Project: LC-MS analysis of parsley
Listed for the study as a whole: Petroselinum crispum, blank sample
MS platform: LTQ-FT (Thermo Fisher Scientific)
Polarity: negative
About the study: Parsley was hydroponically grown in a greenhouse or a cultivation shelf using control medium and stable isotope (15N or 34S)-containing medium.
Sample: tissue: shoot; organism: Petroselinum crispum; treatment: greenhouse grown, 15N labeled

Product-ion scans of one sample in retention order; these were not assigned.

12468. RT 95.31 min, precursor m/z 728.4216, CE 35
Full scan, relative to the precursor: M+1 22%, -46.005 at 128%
682.156 100
496.048 57
710.541 15
478.120 13
709.594 12
497.412 11
534.002 11
432.469 9
681.403 9
385.236 9
584.571 9
449.422 8
295.158 7
403.871 7
450.206 7
492.548 6
711.348 6
461.338 6
668.663 6
713.335 6
702.460 6
701.164 5

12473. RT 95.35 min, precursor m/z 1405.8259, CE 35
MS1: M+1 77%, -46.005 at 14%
1387.055 100
1362.931 89
1388.062 56
693.350 30
1173.897 26

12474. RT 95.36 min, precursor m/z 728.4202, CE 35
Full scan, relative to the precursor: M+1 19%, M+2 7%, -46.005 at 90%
682.150 100
496.089 26
684.411 24
710.546 17
478.368 14
654.364 14
681.117 9
624.568 7
669.445 7
320.091 7
664.725 7
665.472 6
551.813 5
450.294 5
676.706 4
374.285 3
424.323 3
530.879 3
414.659 3
695.420 3
341.885 3
302.252 3

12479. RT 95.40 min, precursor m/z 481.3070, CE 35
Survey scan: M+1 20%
283.281 100
463.408 9
437.422 6
419.434 3
280.964 1

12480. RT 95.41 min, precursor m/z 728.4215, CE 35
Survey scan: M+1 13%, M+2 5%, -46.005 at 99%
682.263 100
496.205 39
681.629 25
478.395 17
643.751 12
534.465 12
709.625 10
663.859 9
652.225 9
450.146 8
713.808 8
449.370 8
638.581 8
415.348 7
682.972 7
680.186 6
623.532 6
338.713 5
666.328 5
213.213 4
477.084 4
472.502 4

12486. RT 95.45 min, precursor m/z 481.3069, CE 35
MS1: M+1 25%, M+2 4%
283.271 100
463.387 5
437.316 4
215.105 2
419.501 2
197.054 1
281.044 1

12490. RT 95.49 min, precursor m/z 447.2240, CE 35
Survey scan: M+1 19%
279.246 100
211.220 67
253.068 14
183.104 2
403.242 1
193.099 1

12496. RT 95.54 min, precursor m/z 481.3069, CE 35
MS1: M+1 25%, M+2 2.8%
283.271 100
437.396 5
463.447 5
419.361 3
197.018 2
215.037 1

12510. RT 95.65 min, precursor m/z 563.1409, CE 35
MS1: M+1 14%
269.116 100
431.237 15
545.235 6
443.019 4
519.452 4
545.896 2
311.080 2
518.549 1

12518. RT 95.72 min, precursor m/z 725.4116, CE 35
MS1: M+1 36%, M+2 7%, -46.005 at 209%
679.187 100
447.188 9
429.331 8
211.204 6
707.523 5
706.596 5
343.127 4
249.176 3
708.356 3
605.222 2
680.792 2
660.936 2
641.029 2
453.365 2
662.454 2
365.323 2
543.596 2
639.440 2
227.283 2
688.708 2
507.586 1
474.676 1

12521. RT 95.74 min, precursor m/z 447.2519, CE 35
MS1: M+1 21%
279.228 100
211.205 10
253.207 2
429.334 1

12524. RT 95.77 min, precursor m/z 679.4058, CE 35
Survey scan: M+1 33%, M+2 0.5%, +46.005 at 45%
211.113 100
249.179 70
447.266 43
429.218 33
250.275 30
212.211 29
430.103 27
448.267 25
662.567 17
485.025 13
415.315 13
661.481 11
635.913 9
253.079 9
621.729 8
416.176 6
546.758 5
486.072 4
443.192 4
634.890 3
618.743 3
508.580 3

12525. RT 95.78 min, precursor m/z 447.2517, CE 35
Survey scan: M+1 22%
279.316 100
211.161 8
253.150 2
429.304 2
185.081 1
403.393 1

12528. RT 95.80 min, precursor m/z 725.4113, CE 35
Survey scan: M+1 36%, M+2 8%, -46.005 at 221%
691.467 100
708.735 74
680.286 61
681.440 61
709.612 44
581.648 32
690.581 23
297.227 20
683.131 17
577.558 15
663.189 15
615.463 15
637.147 15
459.536 15
525.306 14
537.317 14
710.878 13
664.954 12
624.481 12
386.300 11
293.156 11
383.325 10

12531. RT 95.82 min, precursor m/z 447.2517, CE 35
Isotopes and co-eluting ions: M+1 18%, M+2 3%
279.187 100
211.205 5
253.112 1
429.273 1

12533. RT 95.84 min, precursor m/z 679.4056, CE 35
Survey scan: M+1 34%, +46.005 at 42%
211.240 100
447.188 70
429.355 45
249.148 43
448.150 42
661.583 42
250.232 37
430.231 30
212.245 24
416.343 17
636.216 17
662.411 14
485.017 13
430.994 9
485.907 8
645.762 8
462.249 8
509.469 8
481.055 8
606.398 7
280.910 7
633.624 7

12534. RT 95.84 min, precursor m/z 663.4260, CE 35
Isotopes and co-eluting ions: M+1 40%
617.123 100
541.417 61
645.390 57
559.197 34
619.565 24
601.420 20
501.299 12
599.357 10
523.341 9
643.164 9
457.526 8
581.455 8
623.007 8
481.251 7
343.209 7
605.428 6
482.975 6
505.390 6
643.978 5
583.703 5
635.523 5
393.176 5

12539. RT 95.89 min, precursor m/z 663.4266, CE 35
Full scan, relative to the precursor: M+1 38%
617.128 100
559.284 45
541.335 38
645.775 27
483.244 19
601.875 15
645.095 15
523.321 13
618.924 13
599.481 12
643.005 11
474.048 10
549.838 9
507.210 8
627.359 7
532.965 6
501.039 6
427.510 5
313.257 5
598.865 5
393.139 4
445.301 4

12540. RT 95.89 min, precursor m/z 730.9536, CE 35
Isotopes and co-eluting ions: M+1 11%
713.206 100
281.022 87
331.123 63
712.412 48
381.025 45
714.956 34
269.177 33
279.070 25
521.505 22
369.082 20
585.474 19
311.213 18
556.229 17
481.136 17
494.024 17
550.158 16
666.738 15
684.251 15
658.732 15
456.236 13
360.742 13
563.265 13

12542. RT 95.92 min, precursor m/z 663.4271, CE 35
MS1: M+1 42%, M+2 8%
617.175 100
559.292 49
541.318 42
645.526 33
599.411 25
501.566 15
605.393 13
483.544 13
619.571 10
523.537 10
600.841 8
379.246 6
618.505 5
627.369 5
581.428 5
643.046 5
311.247 5
575.439 5
644.600 5
471.336 4
477.527 4
389.346 4

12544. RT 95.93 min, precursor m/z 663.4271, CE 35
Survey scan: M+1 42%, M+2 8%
618.196 100
645.654 51
559.985 43
542.244 36
646.474 29
601.640 19
599.474 19
619.412 15
600.325 15
524.359 13
628.331 12
522.327 10
566.108 8
526.252 8
602.912 8
603.605 7
620.852 6
503.275 6
561.192 5
644.151 5
598.303 5
410.928 5

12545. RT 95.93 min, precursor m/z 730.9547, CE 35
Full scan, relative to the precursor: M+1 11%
281.091 100
687.658 96
713.590 54
712.445 50
431.096 48
331.052 47
269.161 36
686.492 34
684.693 33
380.920 32
274.996 25
671.700 25
643.824 23
526.312 21
507.535 19
667.545 18
581.037 18
475.957 18
481.044 17
418.814 17
616.099 17
683.948 15

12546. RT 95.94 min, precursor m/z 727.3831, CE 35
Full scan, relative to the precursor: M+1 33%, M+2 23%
496.188 100
682.199 72
710.248 62
683.720 61
692.268 51
378.013 49
665.949 48
437.423 29
342.111 28
623.768 28
695.283 27
446.195 27
475.256 22
608.222 21
465.453 21
431.383 20
354.225 20
581.544 19
256.268 18
269.025 17
553.384 17
419.248 16

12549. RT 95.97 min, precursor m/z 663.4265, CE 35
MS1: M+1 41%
618.209 100
645.683 55
542.318 50
646.667 26
600.081 18
605.999 18
617.544 17
627.859 14
502.341 13
560.451 13
524.374 11
629.104 9
563.715 9
621.213 8
601.594 7
546.355 7
484.391 7
578.850 6
591.461 6
619.433 6
585.286 6
631.805 6

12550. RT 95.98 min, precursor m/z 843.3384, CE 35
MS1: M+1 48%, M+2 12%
667.375 100
487.156 66
443.232 42
351.271 40
635.250 39
799.133 23
473.275 21
759.170 18
653.078 14
307.256 14
341.092 13
591.360 12
681.350 12
309.833 10
292.169 9
788.974 8
824.602 7
310.785 6
623.105 6
263.299 6
305.365 6
521.554 6

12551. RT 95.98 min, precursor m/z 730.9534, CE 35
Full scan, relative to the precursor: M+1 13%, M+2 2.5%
268.927 100
281.114 75
319.100 71
380.918 64
369.019 56
712.499 53
692.267 53
481.139 51
713.222 51
431.122 49
331.147 46
690.998 44
498.134 44
715.310 42
469.247 39
645.635 38
418.965 34
694.508 33
629.520 33
686.714 33
671.938 31
684.533 30

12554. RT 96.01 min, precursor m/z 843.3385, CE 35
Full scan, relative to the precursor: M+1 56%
667.294 100
443.308 43
487.211 39
635.360 25
473.132 22
653.338 21
799.327 15
351.256 12
307.249 12
341.370 9
825.654 9
292.268 8
561.194 6
336.222 6
759.055 6
504.983 5
310.079 5
277.170 5
783.161 4
355.142 4
579.230 4
319.162 3

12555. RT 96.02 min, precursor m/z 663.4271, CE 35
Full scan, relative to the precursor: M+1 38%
645.694 100
618.323 95
542.309 69
646.722 31
600.349 31
605.972 28
619.437 28
560.125 27
604.708 26
628.233 25
647.692 21
603.412 20
483.880 16
352.276 14
524.395 14
649.187 13
606.628 11
620.876 11
551.313 10
349.266 10
609.343 9
501.209 9

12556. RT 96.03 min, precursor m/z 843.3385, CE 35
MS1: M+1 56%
668.250 100
488.246 57
667.253 52
654.028 47
487.044 46
444.392 39
443.472 36
800.211 25
310.289 19
350.393 18
341.060 17
514.066 14
498.343 14
474.343 14
825.083 13
307.192 13
473.231 12
559.352 12
748.571 12
589.266 11
351.203 11
266.063 10

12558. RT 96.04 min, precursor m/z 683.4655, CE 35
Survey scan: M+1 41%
255.186 100
423.419 54
253.294 47
279.281 44
622.688 32
639.484 29
664.936 26
467.357 21
483.296 16
665.969 16
595.385 15
421.358 15
583.722 14
349.224 14
409.339 14
509.772 13
547.450 13
427.110 12
669.917 12
649.654 12
503.789 12
668.466 11

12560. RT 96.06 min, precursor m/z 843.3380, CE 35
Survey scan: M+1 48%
667.339 100
487.253 60
443.256 33
355.108 24
635.416 23
799.155 22
473.287 19
307.161 18
653.399 17
351.308 14
341.180 11
804.591 11
825.695 9
429.080 9
797.693 9
824.546 9
293.329 8
296.805 8
279.243 8
802.889 8
281.141 7
311.151 7

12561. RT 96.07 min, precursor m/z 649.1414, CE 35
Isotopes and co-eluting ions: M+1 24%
605.071 100
631.048 19
631.660 14
564.906 6
603.491 6
563.490 5
587.742 4
424.059 4
592.041 3
417.678 3
369.320 3
613.858 3
595.746 3
447.369 2
621.228 2
569.375 2
543.711 2
321.038 2
408.936 2
606.074 2
395.361 2
407.697 2

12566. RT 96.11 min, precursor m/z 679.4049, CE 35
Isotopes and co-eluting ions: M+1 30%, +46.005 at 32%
249.203 100
211.212 91
429.207 43
447.232 40
635.401 37
633.175 21
661.665 16
252.956 16
415.378 13
485.040 11
615.131 10
593.072 9
605.287 8
660.641 7
557.351 7
618.649 7
634.718 7
617.102 6
401.152 6
499.585 6
641.041 5
632.183 4

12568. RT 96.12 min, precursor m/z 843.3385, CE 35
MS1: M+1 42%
668.237 100
444.367 56
487.260 48
800.395 39
443.315 39
636.304 36
514.231 26
654.350 22
488.176 22
826.014 18
469.319 17
807.640 16
561.202 15
513.252 14
798.016 14
826.986 14
708.439 13
351.014 13
474.654 11
355.365 11
307.334 10
810.456 10

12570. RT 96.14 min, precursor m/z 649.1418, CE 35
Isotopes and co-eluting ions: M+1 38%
605.155 100
631.524 13
587.196 9
555.419 8
589.299 8
591.829 6
603.648 6
564.821 5
602.211 5
311.154 5
572.488 4
551.442 4
581.589 4
587.930 3
405.202 3
613.856 3
545.333 3
458.474 3
453.671 3
495.119 3
399.230 2
633.670 2

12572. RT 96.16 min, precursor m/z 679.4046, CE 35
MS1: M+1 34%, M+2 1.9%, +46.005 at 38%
249.233 100
211.155 88
447.185 67
429.244 62
635.192 50
661.426 30
615.382 23
633.086 21
617.743 15
277.231 13
484.898 12
616.550 9
619.627 8
235.219 7
660.618 7
507.578 6
605.159 6
479.390 6
590.695 6
451.164 5
395.446 5
593.462 5

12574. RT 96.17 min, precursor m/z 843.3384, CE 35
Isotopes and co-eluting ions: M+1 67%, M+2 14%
668.247 100
488.265 63
825.231 43
636.267 35
487.246 34
823.776 22
760.151 22
808.690 21
667.000 20
267.243 14
272.197 13
427.838 11
800.567 11
337.018 9
799.960 8
563.613 8
474.126 7
769.784 7
252.170 7
559.452 7
538.488 7
293.868 7

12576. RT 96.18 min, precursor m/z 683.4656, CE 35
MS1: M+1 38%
255.208 100
423.247 45
665.508 30
647.628 13
641.240 12
621.484 10
421.336 10
599.234 9
338.116 8
429.229 7
579.691 7
212.955 7
583.542 7
479.386 6
624.619 6
396.095 6
568.325 5
515.352 5
417.194 5
561.811 5
527.970 4
262.244 4

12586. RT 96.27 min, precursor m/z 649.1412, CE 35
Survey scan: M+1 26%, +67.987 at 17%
605.444 100
604.810 67
631.431 45
603.588 20
569.304 12
587.747 10
630.255 10
581.579 9
607.327 9
591.258 7
588.511 6
621.092 6
613.689 6
514.377 6
561.509 5
578.602 5
589.442 5
612.637 5
602.286 5
595.374 4
475.727 4
425.404 4

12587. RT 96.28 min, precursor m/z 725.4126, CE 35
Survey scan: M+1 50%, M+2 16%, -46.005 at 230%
679.053 100
707.669 40
706.668 34
681.346 29
509.433 17
704.880 13
646.632 9
620.831 9
477.256 9
664.640 8
697.047 8
635.783 7
689.549 7
423.377 6
392.998 6
625.545 6
401.385 6
578.376 5
473.786 5
339.051 5
605.738 5
644.207 5

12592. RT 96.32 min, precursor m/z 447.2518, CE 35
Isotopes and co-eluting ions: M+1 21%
280.268 100
279.318 36
431.191 9
430.183 3
404.226 2
212.204 1
185.125 1
195.772 1

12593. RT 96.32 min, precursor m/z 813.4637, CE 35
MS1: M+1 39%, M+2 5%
792.963 100
542.988 39
793.973 36
293.040 35
243.021 29
659.410 25
735.330 24
477.337 23
722.555 23
343.197 23
751.900 18
767.442 16
745.559 16
279.190 14
417.078 12
612.844 10
261.212 10
511.185 10
642.933 10
707.727 10
795.501 8
533.195 8

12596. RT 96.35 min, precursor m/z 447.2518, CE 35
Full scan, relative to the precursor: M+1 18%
279.234 100

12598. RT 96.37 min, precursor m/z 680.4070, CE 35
211.092 100
249.121 58
661.677 57
212.120 57
634.171 36
430.732 34
429.734 33
415.351 28
280.947 27
619.688 27
662.687 25
448.335 25
621.666 24
601.475 24
635.633 24
447.237 23
617.776 22
531.109 22
533.709 21
381.028 20
277.219 18
368.874 17

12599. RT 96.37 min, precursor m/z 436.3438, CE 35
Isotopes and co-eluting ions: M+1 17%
391.414 100
375.402 99
383.410 40
419.413 39
418.417 30
401.423 28
392.358 6
225.282 2
355.422 2
407.920 2
253.119 2
393.395 2
322.385 1
417.270 1
337.994 1
199.127 1
351.370 1

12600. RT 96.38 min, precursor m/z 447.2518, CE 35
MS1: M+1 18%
280.254 100
279.253 27
431.417 5
430.307 2
211.053 2
404.426 1

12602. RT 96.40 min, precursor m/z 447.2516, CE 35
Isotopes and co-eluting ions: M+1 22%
279.234 100
429.302 1
185.080 1

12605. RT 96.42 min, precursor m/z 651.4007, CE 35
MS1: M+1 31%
215.176 100
633.325 57
453.297 47
607.171 34
591.625 31
607.798 18
437.255 9
631.322 9
391.133 7
634.286 7
566.631 7
593.611 6
537.331 6
315.296 6
567.364 6
449.261 6
396.391 6
549.572 5
545.902 5
579.436 5
497.586 4
588.989 4

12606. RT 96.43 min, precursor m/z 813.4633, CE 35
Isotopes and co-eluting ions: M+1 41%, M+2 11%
794.069 100
794.992 56
792.861 45
735.545 37
393.147 31
741.200 29
753.318 28
795.775 24
293.261 22
701.258 21
603.276 21
482.139 20
671.450 19
543.326 18
769.076 17
455.311 16
761.663 14
749.115 14
780.095 14
777.171 14
451.209 13
638.372 12

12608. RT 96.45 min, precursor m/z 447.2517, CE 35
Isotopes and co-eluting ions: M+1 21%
279.245 100

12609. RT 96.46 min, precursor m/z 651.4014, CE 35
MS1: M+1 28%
215.093 100
633.595 51
453.290 47
607.367 28
630.976 19
591.538 11
592.773 10
413.124 10
597.508 9
577.524 7
565.608 6
589.561 5
573.298 5
593.679 4
535.419 4
588.429 4
197.211 4
387.249 4
279.255 3
478.889 3
259.091 3
435.310 3

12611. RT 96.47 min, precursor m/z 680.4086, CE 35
661.520 100
277.286 83
636.200 77
211.129 73
662.622 71
249.175 67
618.282 55
619.563 42
420.062 40
447.114 34
430.243 33
250.232 31
592.730 31
280.822 30
481.124 29
448.442 29
429.063 25
634.062 25
509.380 22
435.874 21
212.065 21
341.343 21

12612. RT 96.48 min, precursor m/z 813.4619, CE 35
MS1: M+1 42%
792.938 100
793.826 26
285.051 23
293.307 19
769.892 15
279.312 15
769.202 15
695.047 14
517.486 13
566.523 12
529.326 12
766.782 10
343.186 10
717.347 10
454.117 10
630.092 9
734.986 8
699.730 7
442.914 7
621.708 6
633.544 6
581.414 6

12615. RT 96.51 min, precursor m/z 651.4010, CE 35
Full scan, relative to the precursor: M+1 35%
215.177 100
453.439 51
633.230 38
607.544 26
606.880 23
630.828 18
591.369 16
597.200 15
395.301 11
604.990 9
577.436 8
413.286 8
593.607 7
589.528 7
611.082 5
592.538 5
519.220 5
399.301 5
495.298 5
314.973 4
478.438 4
438.443 4

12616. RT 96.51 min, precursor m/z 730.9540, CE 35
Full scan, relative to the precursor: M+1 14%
713.640 100
280.974 92
279.192 83
219.038 64
687.573 63
330.999 62
695.289 58
669.517 55
381.034 49
684.381 42
469.242 35
557.659 34
712.211 33
703.239 33
571.411 28
627.340 25
513.994 22
690.160 21
419.087 20
481.062 20
515.886 19
702.428 19

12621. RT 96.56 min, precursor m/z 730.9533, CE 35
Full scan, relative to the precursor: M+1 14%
712.469 100
281.033 85
713.541 64
331.134 55
687.359 49
481.119 32
479.072 31
431.168 31
714.586 28
715.458 23
651.367 20
688.122 20
684.546 19
507.393 19
531.147 18
419.144 18
405.387 18
581.412 16
626.574 16
368.964 15
508.398 15
686.401 14

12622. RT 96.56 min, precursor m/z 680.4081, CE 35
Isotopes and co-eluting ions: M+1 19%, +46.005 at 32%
277.219 100
278.248 50
661.534 45
211.201 40
635.719 37
402.187 29
401.259 28
662.483 25
514.125 25
618.824 22
212.210 21
634.185 20
636.402 17
616.161 16
250.128 16
643.442 14
447.179 14
577.539 12
430.198 12
594.560 12
606.334 11
419.159 11

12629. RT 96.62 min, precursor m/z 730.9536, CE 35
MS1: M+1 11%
331.112 100
531.006 94
381.047 86
713.254 71
694.211 63
269.134 56
684.277 38
408.406 35
687.019 34
610.818 30
455.214 30
280.843 29
714.465 29
520.482 27
495.322 23
319.172 21
471.449 20
241.181 20
524.092 18
465.280 18
551.548 17
431.138 17

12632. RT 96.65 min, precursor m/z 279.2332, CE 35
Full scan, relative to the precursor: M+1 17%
235.222 100
233.083 48
243.309 42
259.229 32
236.872 32
221.272 24
189.090 17
165.210 15
194.850 14
193.032 14
263.274 13
207.176 13
264.246 11
97.111 11
219.140 11
260.210 10
233.842 10
222.269 7
83.101 7
217.096 5

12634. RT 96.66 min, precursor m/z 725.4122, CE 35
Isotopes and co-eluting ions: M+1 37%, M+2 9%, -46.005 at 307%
680.267 100
707.273 18
709.052 17
708.230 14
679.482 8
595.330 7
569.311 6
619.485 5
647.561 5
642.412 4
423.141 4
277.303 4
377.248 4
501.345 4
464.435 3
646.304 3
505.780 3
562.168 3
381.436 3
466.271 3
369.413 3
278.241 2

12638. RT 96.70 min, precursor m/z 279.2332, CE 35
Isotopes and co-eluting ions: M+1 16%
261.281 100
235.186 10
217.089 7
194.975 5
259.080 4
237.133 4
251.094 4
233.110 3
96.915 2
197.012 2
218.986 2
165.046 2
137.038 2
192.774 1
117.003 1
201.134 1
209.061 1
135.085 1

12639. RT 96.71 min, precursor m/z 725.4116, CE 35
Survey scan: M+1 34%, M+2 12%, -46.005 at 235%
680.352 100
679.484 49
708.758 11
707.523 9
429.075 9
682.054 6
401.033 6
593.714 6
525.129 5
579.462 5
446.268 5
696.523 4
664.694 4
565.863 4
711.863 4
414.078 4
487.361 3
576.421 3
710.989 3
688.643 3
412.164 3
506.360 3

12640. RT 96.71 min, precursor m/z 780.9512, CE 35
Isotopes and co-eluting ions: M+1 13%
762.588 100
508.799 19
761.147 13
581.073 12
293.052 11
596.898 11
550.807 10
742.182 10
692.895 10
734.155 9
563.395 8
366.121 8
763.784 8
650.805 8
331.024 7
577.385 7
530.977 7
558.545 7
696.173 6
623.518 6
705.486 6
722.734 6
